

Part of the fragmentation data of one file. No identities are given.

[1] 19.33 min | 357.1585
327.1123  9999; 357.1571  6147; 328.1179  3520; 302.1863  2922; 288.1725  1749; 144.0818  1382
136.0799  1257; 236.1132  1242; 183.1096  1149; 268.1556  1114; 234.1218  1106; 302.6882  1095
315.1829  1027; 291.1636  1017

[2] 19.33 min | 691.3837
691.3818  9999

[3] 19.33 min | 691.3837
107.0710  9999; 237.1366  7382; 136.1069  4309; 158.0815  3039; 236.1274  2739; 274.1530  2597
106.0637  2458; 124.1107  2355; 134.0949  2221; 459.2793  2196; 380.2376  1974; 234.1269  1958
345.2031  1927; 221.1038  1810

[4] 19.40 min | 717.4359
717.4352  9999

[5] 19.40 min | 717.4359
365.2203  9999; 717.4280  3784; 684.4084  2715; 597.3563  2407; 683.3886  2402; 333.1908  2259
110.0933  1981; 653.3827  1949; 652.3672  1909; 685.3992  1899; 651.3613  1791; 279.1796  1789
366.2170  1733; 715.4085  1670

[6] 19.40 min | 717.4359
717.4291  9999; 683.3906  6503; 365.2202  6313; 333.1934  4799; 653.3719  4731; 629.3830  4492
685.4041  4062; 715.4205  3930; 366.2244  3879; 684.3947  3506; 651.3760  3315; 110.0946  3310
131.0669  2793; 652.3708  2619

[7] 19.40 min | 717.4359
265.1711  9999; 106.0648  7821; 109.0992  6825; 277.0972  6811; 158.0888  5673; 365.2237  5517
332.1973  5043; 717.4352  4873; 366.2098  4719; 172.1091  4521; 685.4128  4509; 600.3829  4477
663.3912  4419; 107.0447  3874

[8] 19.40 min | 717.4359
365.2215  9999; 683.3926  4746; 244.0854  3462; 279.1821  2873; 685.3929  2469; 128.0675  2146
651.3669  2005; 599.3771  1910; 280.0902  1787; 717.4264  1673; 571.3813  1638; 629.3823  1572
124.1127  1568; 630.3670  1499

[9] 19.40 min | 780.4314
780.4308  9999

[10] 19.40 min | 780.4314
717.4331  9999; 718.4298  9696; 715.4196  5014; 716.4244  4553; 719.4387  4265; 200.1097  3491
598.3594  3393; 651.3577  3347; 683.3854  3139; 653.3893  3076; 629.3793  2668; 333.1960  2470
685.4042  2345; 684.3980  2215

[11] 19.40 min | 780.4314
717.4285  9999; 718.4380  6991; 683.4033  4299; 518.2582  3579; 365.2159  3559; 263.1569  3235
599.3661  3139; 653.3915  3134; 654.3408  3120; 716.6608  2907; 195.0922  2807; 759.3000  2776
137.0546  2646; 151.1095  2468

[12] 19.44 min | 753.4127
753.4125  9999; 749.4175  158; 750.4188  141
